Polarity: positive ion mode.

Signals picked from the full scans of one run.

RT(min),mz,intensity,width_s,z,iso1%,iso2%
12.34,142.991,1.2e1,7,-,-,-
12.35,182.974,2.9e1,4,-,-,-
12.35,371.279,2.0e1,5,-,-,-
12.35,600.469,1.8e1,4,-,-,-
12.35,128.953,2.2e1,7,-,-,-
12.36,480.309,3.8e1,9,-,-,-
12.36,394.354,1.6e1,5,-,-,-
12.36,169.979,8.1e0,4,-,-,-
12.36,449.294,8.0e0,4,-,-,-
12.37,241.890,2.7e1,2,-,-,-
12.37,263.235,7.1e0,5,-,-,-
12.38,113.967,4.3e1,13,-,-,-
12.38,415.223,1.7e1,7,-,-,-
12.38,488.361,1.0e1,4,-,-,-
12.38,101.512,6.1e0,3,-,-,-
12.39,182.966,2.9e1,6,-,-,-
12.39,561.385,1.2e1,6,-,-,-
12.39,178.993,1.0e1,5,-,-,-
12.40,113.017,2.4e1,12,-,-,-
12.40,117.963,1.4e1,6,-,-,-
12.40,101.512,6.1e0,3,-,-,-
12.41,125.978,1.2e1,4,-,-,-
12.41,288.639,8.1e0,6,-,-,-
12.42,111.983,1.3e1,3,-,-,-
12.42,158.009,9.1e0,3,-,-,-
12.42,282.919,8.1e0,4,-,-,-
12.43,165.984,1.6e1,4,-,-,-
12.43,557.453,1.2e1,5,-,-,-
12.43,112.966,1.0e1,3,-,-,-
12.45,156.987,1.2e1,7,-,-,-
12.46,113.964,2.7e1,6,1,15,-
12.46,556.449,2.1e1,5,-,-,-
12.46,110.020,3.5e1,25,-,-,-
12.47,335.261,3.0e1,5,-,-,-
12.47,149.028,2.3e1,3,-,-,-
12.47,100.010,1.3e1,4,-,-,-
12.48,184.989,4.4e1,18,-,-,-
12.48,115.966,1.8e1,6,-,-,-
12.48,243.885,1.8e1,6,-,-,-
12.48,101.508,8.1e0,7,-,-,-
12.48,169.974,7.4e0,4,-,-,-
12.50,149.024,2.7e1,3,-,-,-
12.50,473.351,2.5e1,7,-,-,-
12.50,517.380,2.4e1,8,-,-,-
12.50,130.968,1.5e1,10,-,-,-
12.50,117.968,1.2e1,5,-,-,-
12.50,340.358,9.1e0,7,-,-,-
12.51,241.886,2.5e1,5,-,-,-
12.51,113.517,6.1e0,4,-,-,-
12.52,140.999,2.3e1,4,-,-,-
12.52,313.916,9.1e0,5,-,-,-
12.53,101.013,1.0e1,3,-,-,-
12.55,523.371,5.1e1,3,-,-,-
12.55,158.003,1.3e1,6,-,-,-
12.55,301.147,8.1e0,4,-,-,-
12.56,205.089,7.4e0,7,-,-,-
12.57,112.519,2.4e1,30,-,-,-
12.57,149.022,2.0e1,5,-,-,-
12.57,145.948,1.8e1,3,-,-,-
12.58,141.958,3.9e1,5,-,-,-
12.58,143.962,3.6e1,24,-,-,-
12.58,556.450,2.4e1,6,-,-,-
12.58,165.994,1.4e1,4,-,-,-
12.60,517.375,2.9e1,5,-,-,-
12.60,335.266,2.6e1,4,-,-,-
12.61,158.966,4.9e1,27,-,-,-
12.62,108.965,7.1e0,3,-,-,-
12.62,101.504,6.1e0,3,-,-,-
12.63,512.424,3.7e1,10,-,-,-
12.63,531.277,7.1e0,2,-,-,-
12.63,115.968,2.9e1,16,-,-,-
12.63,561.393,1.3e1,5,-,-,-
12.64,182.973,2.7e1,4,-,-,-
12.64,517.380,2.5e1,12,-,-,-
12.64,102.132,9.1e0,7,-,-,-
12.65,149.030,2.1e1,6,-,-,-
12.65,142.989,1.2e1,6,-,-,-
12.65,518.366,7.8e0,4,-,-,-
12.65,340.365,7.1e0,5,-,-,-
12.66,101.071,1.2e1,5,-,-,-
12.67,140.996,2.3e1,8,-,-,-
12.67,112.960,9.1e0,6,-,-,-
12.68,473.349,5.0e1,12,-,-,-
12.68,140.999,2.5e1,6,-,-,-
12.68,517.365,2.0e1,3,-,-,-
12.68,101.510,9.1e0,4,-,-,-
12.68,158.005,9.1e0,4,-,-,-
12.69,468.394,4.4e1,2,-,-,-
12.69,143.964,3.7e1,6,-,-,-
12.69,128.955,1.6e1,6,-,-,-
12.69,165.991,1.5e1,9,-,-,-
12.69,263.237,1.1e1,3,-,-,-
12.70,113.964,3.0e1,6,-,-,-
12.71,509.292,4.7e1,17,-,-,-
12.71,241.886,2.5e1,12,-,-,-
12.71,138.974,1.3e1,4,-,-,-
12.71,588.379,8.1e0,5,-,-,-
12.73,338.281,3.1e1,4,-,-,-
12.73,313.905,1.0e1,5,-,-,-
12.74,112.518,2.2e1,4,-,-,-
12.74,438.399,1.3e1,6,-,-,-
12.74,451.372,2.0e1,8,-,-,-
12.74,482.400,1.2e1,5,1,42,-
12.75,137.965,1.1e1,5,-,-,-
12.75,524.321,8.1e0,5,-,-,-
12.76,186.957,1.9e1,5,-,-,-
12.76,101.008,1.0e1,9,-,-,-
12.76,469.394,1.0e1,6,-,-,-
12.77,113.968,3.3e1,4,-,-,-
12.78,113.015,2.7e1,9,-,-,-
12.79,468.398,3.5e1,10,-,-,-
12.79,130.962,6.5e0,8,-,-,-
12.79,112.960,6.1e0,5,-,-,-
12.79,474.333,1.7e1,8,-,-,-
12.79,100.013,1.5e1,14,-,-,-
12.80,111.522,4.3e1,54,-,-,-
12.81,407.344,2.9e1,7,-,-,-
12.81,113.017,2.3e1,24,-,-,-
12.82,143.965,3.0e1,5,-,-,-
12.82,223.992,1.7e1,7,-,-,-
12.82,128.956,1.6e1,11,-,-,-
12.83,335.260,1.6e1,5,-,-,-
12.83,469.384,1.0e1,4,-,-,-
12.84,140.994,3.4e1,7,-,-,-
12.84,394.355,1.5e1,5,-,-,-
12.84,145.957,1.5e1,3,-,-,-
12.84,101.074,1.5e1,6,-,-,-
12.84,284.915,1.4e1,4,-,-,-
12.85,184.989,4.6e1,13,-,-,-
12.85,158.010,9.1e0,4,-,-,-
12.85,141.961,3.1e1,4,-,-,-
12.85,438.379,1.6e1,5,-,-,-
12.85,111.979,1.2e1,8,-,-,-
12.85,313.913,1.1e1,5,-,-,-
12.86,114.015,8.1e0,5,-,-,-
12.87,158.965,3.8e1,7,-,-,-
12.87,363.313,3.3e1,8,-,-,-
12.88,112.518,2.4e1,4,-,-,-
12.88,140.955,9.3e0,7,-,-,-
12.89,512.422,1.3e1,3,-,-,-
12.90,145.962,1.9e1,4,-,-,-
12.90,532.403,1.1e1,5,-,-,-
12.90,386.304,1.1e1,6,-,-,-
12.90,482.405,8.1e0,4,-,-,-
12.90,141.968,5.1e1,8,-,-,-
12.90,335.270,2.2e1,5,-,-,-
12.90,473.161,1.1e1,4,-,-,-
12.92,143.962,4.8e1,10,-,-,-
12.92,531.402,3.8e1,3,-,-,-
12.92,474.352,9.1e0,4,-,-,-
12.93,113.964,2.7e1,8,-,-,-
12.93,241.889,2.4e1,9,-,-,-
12.93,549.424,2.2e1,4,-,-,-
12.93,895.490,1.2e1,6,-,-,-
12.93,130.967,1.0e1,6,-,-,-
12.94,256.917,1.4e1,4,-,-,-
12.95,424.369,1.8e1,8,-,-,-
12.95,223.990,1.7e1,8,-,-,-
12.95,142.992,1.6e1,5,-,-,-
12.95,570.474,1.4e1,5,-,-,-
12.96,184.991,4.4e1,6,-,-,-
12.96,341.270,1.9e1,12,-,-,-
12.96,165.989,1.8e1,3,-,-,-
12.96,128.952,1.3e1,8,-,-,-
12.96,101.507,1.0e1,2,-,-,-
12.96,100.960,7.1e0,3,-,-,-
12.96,115.969,2.6e1,8,-,-,-
12.97,117.962,1.6e1,4,-,-,-
12.98,101.073,1.0e1,7,-,-,-
12.99,169.978,1.0e1,5,-,-,-
12.99,471.237,8.1e0,4,-,-,-
13.01,100.012,1.3e1,6,-,-,-
13.01,896.521,1.2e1,3,-,-,-
13.01,182.969,3.6e1,24,-,-,-
13.02,874.507,1.9e1,6,-,-,-
13.03,101.511,1.1e1,4,-,-,-
13.04,338.280,5.3e1,11,-,-,-
13.04,465.220,3.5e1,7,-,-,-
13.04,891.569,1.2e1,6,-,-,-
13.05,186.972,3.8e1,6,-,-,-
13.05,140.999,3.3e1,8,-,-,-
13.05,532.397,2.6e1,3,-,-,-
13.05,659.374,1.9e1,13,-,-,-
13.05,178.987,7.1e0,3,-,-,-
13.06,117.957,9.4e0,3,-,-,-
13.06,563.218,7.1e0,4,-,-,-
13.06,263.244,2.4e1,5,-,-,-
13.06,128.957,1.1e1,7,-,-,-
13.06,364.341,9.1e0,4,-,-,-
13.07,263.236,2.9e1,6,-,-,-
13.08,115.965,2.8e1,9,-,-,-
13.08,869.490,6.1e0,4,-,-,-
13.09,509.296,3.1e1,10,-,-,-
13.09,457.241,2.3e1,7,-,-,-
13.09,223.995,2.1e1,7,-,-,-
13.09,570.462,2.0e1,4,-,-,-
13.09,144.984,9.5e0,4,-,-,-
13.09,178.996,8.8e0,4,-,-,-
13.10,186.982,3.2e1,8,-,-,-
13.10,158.969,2.9e1,4,-,-,-
13.10,549.422,2.7e1,4,-,-,-
13.11,128.952,1.1e1,7,-,-,-
13.11,114.018,1.1e1,4,-,-,-
13.12,173.024,8.1e0,6,-,-,-
13.12,465.726,1.4e1,6,-,-,-
13.12,130.970,1.0e1,7,-,-,-
13.13,184.987,5.1e1,12,-,-,-
13.13,110.020,2.9e1,54,-,-,-
13.13,117.964,1.0e1,3,-,-,-
13.14,531.399,5.1e1,7,-,-,-
13.14,112.517,2.9e1,8,-,-,-
13.14,526.440,2.3e1,6,-,-,-
13.14,466.219,1.8e1,3,-,-,-
13.14,593.104,7.1e0,4,-,-,-
13.16,142.993,1.6e1,9,-,-,-
13.17,115.969,3.2e1,13,-,-,-
13.17,101.007,6.1e0,5,-,-,-
13.17,154.977,1.8e1,6,-,-,-
13.18,113.964,2.4e1,13,-,-,-
13.18,165.991,1.8e1,4,-,-,-
13.18,101.075,1.5e1,8,-,-,-
13.20,491.174,3.4e1,6,-,-,-
13.21,145.960,1.9e1,8,-,-,-
13.21,144.989,1.0e1,6,-,-,-
13.23,537.193,2.5e1,4,-,-,-
13.23,271.098,2.2e1,3,-,-,-
13.23,243.888,2.0e1,3,-,-,-
13.23,489.177,1.4e1,7,-,-,-
13.23,102.129,8.1e0,5,-,-,-
13.24,435.257,5.0e1,10,-,-,-
13.24,143.964,4.0e1,7,-,-,-
13.24,541.189,3.1e1,4,-,-,-
13.24,473.262,2.7e1,5,-,-,-
13.25,143.959,3.9e1,4,-,-,-
13.25,448.256,2.8e1,4,-,-,-
13.25,100.014,1.6e1,15,-,-,-
13.25,159.969,8.1e0,6,-,-,-
13.26,491.274,3.4e1,5,-,-,-
13.26,101.070,1.5e1,4,-,-,-
13.27,457.246,2.2e1,6,-,-,-
13.27,140.953,1.0e1,5,-,-,-
13.27,269.102,9.1e0,8,-,-,-
13.28,184.989,4.7e1,16,-,-,-
13.28,158.969,3.5e1,9,-,-,-
13.28,965.538,3.5e1,6,1,65,-
13.28,101.510,1.1e1,7,-,-,-
13.28,128.951,9.1e0,5,-,-,-
13.28,300.978,2.0e1,3,-,-,-
13.28,506.271,1.9e1,5,-,-,-
13.28,484.281,1.8e1,5,-,-,-
13.29,304.979,1.8e1,8,-,-,-
13.30,466.268,4.6e1,25,-,-,-
13.30,536.186,2.5e1,5,-,-,-
13.30,245.883,1.7e1,5,-,-,-
13.30,270.604,1.6e1,3,-,-,-
13.31,302.980,5.3e1,6,-,-,-
13.31,466.275,4.1e1,6,-,-,-
13.31,270.098,3.8e1,6,-,-,-
13.31,918.530,1.7e1,6,-,-,-
13.31,153.963,1.1e1,6,-,-,-
13.32,290.614,4.3e1,10,-,-,-
13.32,578.195,2.2e1,18,-,-,-
13.33,165.994,1.7e1,6,-,-,-
13.34,300.982,2.2e1,5,-,-,-
13.34,137.966,1.1e1,5,-,-,-
13.34,987.517,7.1e0,4,-,-,-
13.34,270.101,3.9e1,6,-,-,-
13.34,156.989,1.3e1,2,-,-,-
13.35,473.270,2.2e1,13,-,-,-
13.36,436.259,1.0e1,4,-,-,-
13.37,271.099,2.6e1,5,-,-,-
13.37,473.280,2.6e1,3,-,-,-
13.37,291.608,1.8e1,4,-,-,-
13.37,102.130,1.1e1,6,-,-,-
13.38,487.352,3.3e1,4,-,-,-
13.38,101.010,6.1e0,8,-,-,-
13.39,965.555,3.1e1,5,-,-,-
13.39,113.017,2.8e1,28,-,-,-
13.39,284.912,1.0e1,4,-,-,-
13.39,641.095,6.3e0,6,-,-,-
13.40,965.529,3.3e1,6,-,-,-
13.40,158.965,2.4e1,4,-,-,-
13.40,304.971,2.3e1,5,-,-,-
13.40,467.277,9.9e0,7,-,-,-
13.41,1021.486,1.1e1,4,-,-,-
13.41,111.974,1.1e1,5,-,-,-
13.41,449.268,1.0e1,3,-,-,-
13.41,488.181,9.1e0,5,-,-,-
13.41,142.997,9.1e0,6,-,-,-
13.42,537.191,2.2e1,4,-,-,-
13.42,165.985,1.7e1,4,-,-,-
13.42,101.508,9.1e0,8,-,-,-
13.43,128.955,1.2e1,10,-,-,-
13.43,488.371,1.0e1,3,-,-,-
13.44,482.417,1.3e1,3,-,-,-
13.45,178.996,8.1e0,5,-,-,-
13.45,511.740,6.1e0,2,-,-,-
13.45,565.175,9.1e0,4,-,-,-
13.46,417.245,4.9e1,6,-,-,-
13.46,100.012,1.9e1,22,-,-,-
13.46,685.123,9.1e0,8,-,-,-
13.46,642.124,7.7e0,3,-,-,-
13.47,918.507,8.1e0,6,-,-,-
13.48,241.896,2.0e1,4,-,-,-
13.49,541.199,3.2e1,5,-,-,-
13.49,141.957,2.7e1,5,-,-,-
13.50,111.522,4.6e1,27,-,-,-
13.50,223.998,2.0e1,3,-,-,-
13.50,142.990,1.5e1,10,-,-,-
13.50,141.989,3.9e1,4,-,-,-
13.50,117.959,9.1e0,8,-,-,-
13.51,536.193,2.7e1,15,-,-,-
13.51,115.969,2.3e1,6,-,-,-
13.52,256.910,1.0e1,3,-,-,-
13.53,418.249,1.4e1,6,-,-,-
13.54,965.546,2.8e1,6,-,-,-
13.55,578.197,1.7e1,4,-,-,-
13.55,542.205,1.3e1,5,-,-,-
13.55,421.349,1.1e1,7,-,-,-
13.56,112.519,3.2e1,43,-,-,-
13.56,537.190,3.1e1,13,-,-,-
13.56,145.954,2.2e1,7,-,-,-
13.56,113.965,2.1e1,5,-,-,-
13.56,270.603,1.7e1,5,-,-,-
13.56,526.420,9.1e0,5,-,-,-
13.56,263.243,2.2e1,4,-,-,-
13.56,449.265,9.1e0,4,-,-,-
13.57,113.015,2.6e1,5,-,-,-
13.57,304.976,2.5e1,10,-,-,-
13.57,313.913,9.1e0,6,-,-,-
13.59,270.101,5.0e1,15,-,-,-
13.59,158.962,2.3e1,4,-,-,-
13.59,443.342,2.1e1,4,-,-,-
13.59,114.015,9.1e0,6,-,-,-
13.59,543.217,8.1e0,6,-,-,-
13.60,186.986,2.1e1,5,-,-,-
13.60,165.991,1.5e1,6,-,-,-
13.60,435.259,1.1e1,4,-,-,-
13.61,526.461,1.0e1,3,-,-,-
13.61,284.911,1.9e1,4,-,-,-
13.61,973.423,1.3e1,4,-,-,-
13.61,153.962,9.7e0,5,-,-,-
13.61,540.692,6.5e0,4,-,-,-
13.62,137.972,1.6e1,5,-,-,-
13.63,117.965,1.5e1,4,-,-,-
13.63,269.099,8.1e0,4,-,-,-
13.63,125.968,7.7e0,2,-,-,-
13.64,579.176,8.4e0,4,-,-,-
13.65,277.220,2.7e1,3,-,-,-
13.65,101.073,2.2e1,7,-,-,-
13.65,291.611,1.8e1,3,-,-,-
13.65,333.136,1.6e1,5,-,-,-
13.65,1021.459,9.1e0,7,-,-,-
13.65,918.521,7.4e0,6,-,-,-
13.66,184.989,4.9e1,12,-,-,-
13.66,542.194,1.2e1,7,-,-,-
13.66,473.277,1.2e1,5,-,-,-
13.67,243.889,3.3e1,21,-,-,-
13.67,158.970,2.4e1,5,-,-,-
13.67,443.342,1.7e1,4,-,-,-
13.67,101.510,1.0e1,4,-,-,-
13.67,313.908,7.1e0,4,-,-,-
13.67,111.522,4.6e1,11,-,-,-
13.67,101.016,1.2e1,5,-,-,-
13.67,300.981,1.2e1,4,-,-,-
13.67,422.387,1.0e1,9,-,-,-
13.67,747.582,7.1e0,4,-,-,-
13.67,278.220,6.7e0,5,-,-,-
13.68,143.964,4.5e1,22,-,-,-
13.68,965.548,2.4e1,4,-,-,-
13.68,145.955,2.1e1,7,-,-,-
13.68,418.250,1.5e1,4,-,-,-
13.68,565.189,1.0e1,4,-,-,-
13.68,156.994,9.1e0,4,-,-,-
13.69,290.612,3.6e1,14,2,30,-
13.69,186.981,2.9e1,10,-,-,-
13.69,270.597,1.4e1,4,-,-,-
13.71,747.426,7.1e0,4,-,-,-
13.72,143.959,5.0e1,5,-,-,-
13.72,536.209,2.2e1,3,-,-,-
13.72,517.357,6.1e0,4,-,-,-
13.72,524.375,5.1e1,7,1,24,-
13.72,302.980,3.7e1,7,-,-,-
13.72,290.616,2.9e1,5,-,-,-
13.72,137.968,1.1e1,6,-,-,-
13.73,536.178,1.3e1,6,-,-,-
13.73,563.396,1.2e1,7,-,-,-
13.73,542.199,1.0e1,3,-,-,-
13.74,141.985,3.5e1,6,-,-,-
13.74,263.237,2.4e1,4,-,-,-
13.74,117.964,9.1e0,3,-,-,-
13.75,158.964,2.2e1,7,-,-,-
13.76,143.963,4.9e1,4,-,-,-
13.76,333.140,9.5e0,4,-,-,-
13.77,156.990,9.2e0,5,-,-,-
13.78,110.019,2.5e1,47,-,-,-
13.78,165.992,2.2e1,6,-,-,-
13.78,385.303,1.4e1,5,-,-,-
13.78,101.069,1.3e1,4,-,-,-
13.79,545.389,2.1e1,5,-,-,-
